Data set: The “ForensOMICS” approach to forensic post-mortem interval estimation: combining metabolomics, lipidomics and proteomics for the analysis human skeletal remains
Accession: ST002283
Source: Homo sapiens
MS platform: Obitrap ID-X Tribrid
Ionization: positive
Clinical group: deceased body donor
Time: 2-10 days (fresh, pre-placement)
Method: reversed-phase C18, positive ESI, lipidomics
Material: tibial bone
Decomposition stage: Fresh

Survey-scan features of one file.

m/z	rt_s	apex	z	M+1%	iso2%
510.4365	369	6.8e5	-	-	-
675.5163	373	4.3e5	1	45	-
763.6076	373	4.1e5	-	-	-
623.9543	374	1.6e6	-	-	-
578.0787	374	7.9e5	-	-	-
705.0124	374	6.6e5	-	-	-
803.5999	374	6.3e5	-	-	-
513.8890	374	6.3e5	-	-	-
636.4458	374	4.7e5	-	-	-
436.3637	374	4.4e5	-	-	-
841.6947	374	4.2e5	-	-	-
798.6439	375	2.4e6	-	-	-
826.6741	375	2.3e6	1	42	-
593.9435	375	2.1e6	1	15	-
670.5616	375	1.8e6	1	48	-
848.6601	375	1.8e6	1	53	-
698.5926	375	1.6e6	1	45	-
579.4262	375	1.5e6	-	-	-
965.7832	375	1.5e6	-	-	-
851.6785	375	1.4e6	-	-	-
820.6292	375	9.1e5	-	-	-
781.6374	375	8.4e5	-	-	-
466.4105	375	8.0e5	-	-	-
782.6130	375	7.8e5	1	43	-
600.5195	375	6.7e5	-	-	-
510.4363	375	6.6e5	-	-	-
904.5898	375	6.4e5	1	53	-
827.5987	375	6.1e5	-	-	-
691.5746	375	6.0e5	1	42	-
968.7316	375	6.0e5	-	-	-
607.0945	375	5.9e5	-	-	-
1002.7586	375	5.5e5	-	-	-
977.7460	375	5.1e5	-	-	-
593.5136	375	5.0e5	1	58	-
634.5101	375	4.7e5	-	-	-
524.3747	375	4.6e5	-	-	-
539.3839	375	4.6e5	-	-	-
519.3771	375	4.5e5	-	-	-
658.5886	375	4.3e5	-	-	-
981.7780	377	1.0e6	-	-	-
629.5541	377	1.0e6	1	27	-
572.4320	377	7.8e5	-	-	-
804.6057	377	6.0e5	-	-	-
821.6325	377	5.6e5	-	-	-
591.4978	377	5.4e5	-	-	-
1009.8091	377	4.5e5	-	-	-
593.0884	377	4.4e5	-	-	-
684.5627	377	4.2e5	-	-	-
447.3837	378	2.0e6	1	31	-
808.6651	378	1.7e6	1	53	22
853.6942	378	1.6e6	1	22	-
575.5032	378	1.5e6	1	31	-
990.7949	378	1.5e6	1	61	-
549.9175	378	1.5e6	-	-	-
864.6908	378	1.1e6	-	-	-
631.4906	378	1.1e6	1	49	-
862.6750	378	1.1e6	1	56	-
988.7789	378	1.1e6	-	-	-
890.7065	378	1.0e6	-	-	-
976.7433	378	1.0e6	-	-	-
1006.7889	378	9.8e5	-	-	-
609.5086	378	8.5e5	1	44	-
1004.7743	378	8.2e5	-	-	-
920.7526	378	8.1e5	1	60	-
814.6758	378	7.8e5	1	44	-
839.6784	378	6.6e5	-	-	-
1096.7927	378	6.6e5	-	-	-
1081.8009	378	6.2e5	-	-	-
660.9862	378	5.7e5	-	-	-
829.6151	378	5.6e5	1	57	-
948.7832	378	5.4e5	-	-	-
802.6381	378	5.4e5	-	-	-
832.6673	378	5.3e5	1	55	-
987.7607	378	4.9e5	-	-	-
993.8139	378	4.8e5	-	-	-
947.7729	378	4.8e5	-	-	-
830.6704	378	4.7e5	-	-	-
919.7400	378	4.7e5	-	-	-
787.6469	378	4.0e5	-	-	-
895.7398	378	4.0e5	-	-	-
619.5292	380	2.2e6	1	46	-
810.6443	380	1.6e6	1	46	-
838.6750	380	1.5e6	-	-	-
616.4583	380	1.3e6	-	-	-
814.6390	380	1.3e6	-	-	-
784.6283	380	9.4e5	1	55	-
834.6815	380	8.7e5	1	59	-
786.6429	380	6.3e5	-	-	-
364.3425	380	6.1e5	-	-	-
796.6663	380	5.5e5	-	-	-
946.7691	380	5.0e5	-	-	-
659.5182	381	1.8e6	1	38	-
513.3872	381	7.6e5	-	-	-
842.6690	381	6.2e5	1	58	-
578.4135	383	4.3e5	-	-	-
862.6238	384	1.9e6	1	62	16
601.5190	384	1.7e6	1	47	-
635.5243	384	1.4e6	-	-	-
840.6538	384	1.3e6	-	-	-
756.5383	384	9.5e5	2	57	-
815.6429	384	6.3e5	-	-	-
371.7669	384	4.4e5	-	-	-
741.5302	384	4.8e5	1	63	-
597.7509	384	4.2e5	-	-	-
722.5472	385	1.4e6	1	43	-
371.2651	385	1.1e6	-	-	-
703.4807	385	8.5e5	-	-	-
708.8560	385	6.7e5	-	-	-
841.6572	385	6.0e5	-	-	-
703.7932	385	5.6e5	-	-	-
793.5440	385	5.5e5	1	59	-
726.0585	386	5.8e5	-	-	-
708.8942	386	5.3e5	-	-	-
1076.8379	386	5.0e5	2	119	-
698.3151	386	4.9e5	-	-	-
1073.8310	386	4.8e5	1	97	-
723.0489	387	1.3e6	-	-	-
721.5848	387	1.3e6	1	38	-
879.6109	387	8.9e5	2	116	-
617.5134	387	8.3e5	1	49	-
548.7278	387	8.0e5	-	-	-
787.5266	387	8.0e5	1	63	-
920.6864	387	7.9e5	-	-	-
607.4292	387	7.6e5	-	-	-
924.1398	387	6.8e5	-	-	-
636.5271	387	6.4e5	-	-	-
685.5653	387	6.2e5	-	-	-
815.0772	387	4.4e5	-	-	-
945.7409	389	5.3e5	-	-	-
754.5350	389	4.9e5	-	-	-
812.6596	390	1.5e6	1	52	-
763.6074	390	1.3e6	1	57	-
950.7256	390	9.5e5	-	-	-
657.5061	390	9.4e5	-	-	-
768.6346	390	8.9e5	-	-	-
771.6158	390	6.8e5	-	-	-
865.6939	390	6.7e5	-	-	-
866.0978	390	5.0e5	-	-	-
868.6851	390	4.9e5	-	-	-
983.7125	390	4.2e5	-	-	-
864.6242	390	4.2e5	-	-	-
803.5995	390	1.0e6	-	-	-
942.7080	390	6.5e5	-	-	-
820.5975	391	5.5e5	-	-	-
824.6959	391	7.4e5	-	-	-
781.6377	391	5.0e5	-	-	-
808.5844	393	1.6e6	1	55	16
796.6661	393	1.4e6	1	53	-
829.6152	393	1.2e6	1	39	-
800.6516	393	9.1e5	-	-	-
804.6030	393	6.1e5	-	-	-
1009.7414	393	4.2e5	-	-	-
814.6723	393	4.1e5	-	-	-
519.3773	393	4.0e5	-	-	-
789.6224	393	1.1e6	1	71	-
972.7705	393	8.7e5	-	-	-
801.5838	393	6.2e5	-	-	-
770.6494	394	4.7e5	1	59	-
822.6824	396	1.0e6	-	-	-
829.6809	397	5.2e5	-	-	-
549.0621	398	4.0e5	-	-	-
823.6478	399	1.7e6	-	-	-
505.3902	399	1.3e6	-	-	-
635.5244	399	1.1e6	-	-	-
624.5195	399	8.2e5	1	49	-
661.5284	399	7.3e5	-	-	-
827.5998	399	7.0e5	-	-	-
682.9989	399	6.9e5	-	-	-
946.1531	399	4.6e5	-	-	-
568.7349	399	4.1e5	-	-	-
436.3636	399	4.1e5	-	-	-
558.4726	399	4.1e5	-	-	-
651.4558	399	4.1e5	-	-	-
1020.8073	399	4.0e5	-	-	-
367.3366	399	4.0e5	-	-	-
779.6222	399	3.9e5	-	-	-
580.4294	400	5.0e5	-	-	-
924.1393	400	4.8e5	-	-	-
982.7898	401	2.2e6	1	75	-
790.5879	401	1.9e6	-	-	-
527.4025	401	1.9e6	-	-	-
810.6811	401	1.9e6	1	48	-
566.4775	401	1.8e6	1	35	-
777.5435	401	1.7e6	-	-	-
948.7174	401	1.6e6	-	-	-
967.7196	401	1.6e6	1	60	-
780.5510	401	1.6e6	1	44	-
806.6497	401	1.5e6	1	59	-
958.7333	401	1.5e6	1	57	-
986.7634	401	1.4e6	-	-	-
904.6920	401	1.4e6	1	45	-
932.7176	401	1.4e6	1	51	-
956.7735	401	1.4e6	1	74	-
594.4451	401	1.2e6	-	-	-
821.5702	401	1.1e6	2	86	-
965.7069	401	1.0e6	-	-	-
557.4447	401	1.0e6	-	-	-
778.6193	401	9.9e5	-	-	-
772.6152	401	9.6e5	-	-	-
839.6789	401	9.5e5	-	-	-
510.4364	401	9.3e5	1	35	-
998.7846	401	9.1e5	1	48	-
879.6111	401	8.7e5	-	-	-
836.5884	401	8.6e5	-	-	-
832.6661	401	8.3e5	-	-	-
563.4031	401	8.1e5	-	-	-
1037.7747	401	8.0e5	-	-	-
712.5081	401	7.8e5	-	-	-
769.6366	401	7.5e5	-	-	-
1010.8211	401	7.4e5	-	-	-
804.6361	401	7.2e5	-	-	-
1050.8510	401	6.8e5	-	-	-
519.0426	401	6.7e5	-	-	-
526.3951	401	6.5e5	-	-	-
728.5885	401	6.5e5	-	-	-
1184.8444	401	6.3e5	-	-	-
1023.8252	401	6.3e5	-	-	-
538.4466	401	6.2e5	-	-	-
553.7252	401	6.2e5	-	-	-
636.4459	401	6.2e5	-	-	-
793.0640	401	6.1e5	-	-	-
957.6983	401	6.1e5	-	-	-
658.4747	401	6.0e5	-	-	-
636.5277	401	5.8e5	-	-	-
1005.7778	401	5.7e5	-	-	-
1009.8096	401	5.6e5	-	-	-
709.5150	401	5.4e5	-	-	-
539.0498	401	5.3e5	-	-	-
742.5820	401	4.9e5	-	-	-
717.5205	401	4.8e5	-	-	-
848.6970	401	4.8e5	-	-	-
937.6724	401	4.6e5	-	-	-
887.6087	401	4.4e5	2	128	-
497.4246	401	4.3e5	-	-	-
421.3530	401	4.2e5	-	-	-
698.5922	401	4.2e5	-	-	-
616.4897	401	4.2e5	-	-	-
583.4102	401	4.1e5	-	-	-
541.4146	401	4.1e5	-	-	-
901.7129	401	4.0e5	-	-	-
945.6505	401	4.0e5	-	-	-
815.0780	401	4.0e5	-	-	-
865.5954	402	5.2e5	-	-	-
554.4785	402	4.9e5	-	-	-
961.7503	405	1.8e6	-	-	-
1022.8206	405	7.3e5	-	-	-
858.6018	405	7.0e5	-	-	-
888.6914	405	6.0e5	-	-	-
880.6138	405	5.3e5	-	-	-
621.7701	405	5.1e5	-	-	-
922.6708	405	4.7e5	-	-	-
1024.8363	405	4.5e5	-	-	-
717.5903	405	2.0e6	1	39	-
940.7779	405	1.7e6	1	45	-
688.5201	405	1.7e6	-	-	-
989.7826	405	1.5e6	-	-	-
968.8078	405	1.4e6	1	47	-
943.7210	405	1.3e6	-	-	-
890.7064	405	1.3e6	-	-	-
1036.7710	405	1.2e6	-	-	-
756.0327	405	1.2e6	-	-	-
1124.8227	405	1.2e6	1	68	-
834.6131	405	1.1e6	-	-	-
452.3951	405	1.1e6	1	22	-
1080.7964	405	1.1e6	-	-	-
1168.8490	405	1.1e6	-	-	-
1008.8053	405	1.1e6	-	-	-
794.6498	405	9.9e5	1	66	-
584.4724	405	9.8e5	-	-	-
816.6397	405	9.6e5	-	-	-
466.4106	405	8.6e5	-	-	-
776.5721	405	8.6e5	-	-	-
987.7635	405	8.1e5	-	-	-
1004.7741	405	7.0e5	-	-	-
672.5259	405	6.8e5	-	-	-
1052.7659	405	6.2e5	1	66	-
964.7105	405	6.0e5	-	-	-
878.6394	405	5.7e5	-	-	-
823.6851	405	5.3e5	-	-	-
771.0511	405	4.9e5	-	-	-
528.4065	405	4.6e5	-	-	-
848.6596	405	4.5e5	-	-	-
833.6698	405	4.4e5	-	-	-
636.7803	405	4.2e5	-	-	-
792.6340	405	4.0e5	-	-	-
1141.8214	405	3.9e5	-	-	-
532.4697	406	6.3e5	-	-	-
580.4291	406	4.5e5	-	-	-
629.4678	406	4.3e5	-	-	-
563.7373	406	4.2e5	-	-	-
604.4965	407	6.4e5	-	-	-
559.4385	407	6.3e5	-	-	-
727.5725	408	1.7e6	1	47	-
971.7528	408	1.2e6	1	59	-
700.5710	408	1.2e6	1	37	-
708.6004	408	1.0e6	-	-	-
967.7984	410	2.3e6	-	-	-
631.4960	410	1.9e6	1	45	-
994.8247	410	1.4e6	1	55	-
586.4385	410	1.2e6	1	37	-
640.5875	410	9.7e5	1	48	-
652.4492	410	8.5e5	1	52	-
1169.8525	410	8.0e5	-	-	-
913.7499	410	7.7e5	1	42	-
1140.8184	410	6.7e5	1	59	-
878.7070	410	6.3e5	1	59	-
738.6011	410	6.2e5	1	41	-
800.5610	410	5.4e5	-	-	-
541.4502	410	4.5e5	-	-	-
886.7264	410	4.0e5	-	-	-
592.7540	410	7.2e5	-	-	-
720.5534	412	1.6e6	1	48	16
726.5872	412	1.0e6	-	-	-
693.5451	412	4.0e5	-	-	-
558.4853	412	7.0e5	1	45	-
698.5563	413	1.1e6	1	47	-
557.4131	416	1.4e6	-	-	-
766.5747	416	1.3e6	1	50	-
740.6171	416	9.4e5	1	48	36
739.5727	416	7.6e5	1	43	-
602.4424	416	5.9e5	-	-	-
780.5971	416	4.9e5	-	-	-
862.7126	416	4.5e5	1	64	-
568.4003	416	4.4e5	-	-	-
549.4158	417	2.2e6	-	-	-
408.3688	417	1.1e6	-	-	-
505.8915	417	7.2e5	-	-	-
578.4131	417	5.9e5	-	-	-
635.5242	417	4.9e5	-	-	-
469.3611	417	4.6e5	-	-	-
923.6375	417	4.3e5	-	-	-
696.5755	417	4.0e5	-	-	-
782.6497	418	2.2e6	1	53	-
861.6680	418	9.8e5	-	-	-
378.3584	418	9.8e5	-	-	-
752.6029	418	9.8e5	-	-	-
787.6041	418	5.7e5	-	-	-
920.6862	418	5.2e5	-	-	-
684.6124	418	4.7e5	-	-	-
583.0754	418	4.1e5	-	-	-
813.6209	420	5.0e5	-	-	-
483.3764	421	7.4e5	-	-	-
692.5585	421	5.4e5	1	51	-
754.6172	421	4.7e5	-	-	-
652.5509	421	4.7e5	-	-	-
834.6817	422	1.4e6	1	60	-
422.3845	422	1.1e6	-	-	-
708.5113	422	1.0e6	-	-	-
690.4952	422	9.2e5	-	-	-
533.7179	422	8.4e5	-	-	-
681.5853	422	8.0e5	-	-	-
596.4880	422	7.9e5	-	-	-
510.4364	422	7.6e5	-	-	-
624.5196	422	7.0e5	-	-	-
607.0949	422	6.6e5	-	-	-
580.4933	422	5.5e5	-	-	-
945.6520	422	4.3e5	-	-	-
608.5246	422	4.2e5	-	-	-
732.6095	422	4.1e5	-	-	-
464.3736	422	4.1e5	-	-	-
789.6163	422	4.0e5	-	-	-
731.6060	425	9.0e5	-	-	-
743.6077	425	5.0e5	-	-	-
1006.7898	425	9.9e5	1	72	-
969.7364	426	1.7e6	1	58	-
797.6674	426	7.7e5	-	-	-
913.6736	426	7.3e5	-	-	-
806.6130	426	7.0e5	-	-	-
753.6058	426	6.6e5	-	-	-
942.7060	426	6.5e5	-	-	-
929.7436	426	5.3e5	-	-	-
1002.7601	426	5.1e5	-	-	-
980.7739	426	2.3e6	-	-	-
780.6344	426	1.7e6	1	45	-
868.7190	426	1.3e6	1	88	-
756.5982	426	1.1e6	1	49	-
811.6475	426	1.0e6	-	-	-
703.5753	426	9.2e5	1	44	-
814.6736	426	7.5e5	1	34	-
761.5512	426	5.0e5	-	-	-
954.7574	427	2.3e6	-	-	-
895.7401	427	2.1e6	-	-	-
611.4647	427	1.6e6	1	43	-
806.6503	427	1.6e6	1	53	-
841.6944	427	1.5e6	-	-	-
783.6171	427	1.5e6	-	-	-
826.6385	427	1.5e6	1	51	25
812.6594	427	1.4e6	-	-	-
606.5091	427	1.4e6	1	43	-
950.7264	427	1.2e6	-	-	-
718.5741	427	1.1e6	1	41	-
750.5877	427	1.0e6	1	52	-
823.6473	427	9.8e5	-	-	-
996.7663	427	6.8e5	1	66	-
942.7407	427	6.6e5	-	-	-
656.5096	427	5.6e5	-	-	-
887.6581	427	5.4e5	-	-	-
995.7551	427	5.3e5	-	-	-
620.4370	427	4.6e5	-	-	-
838.6374	427	4.3e5	-	-	-
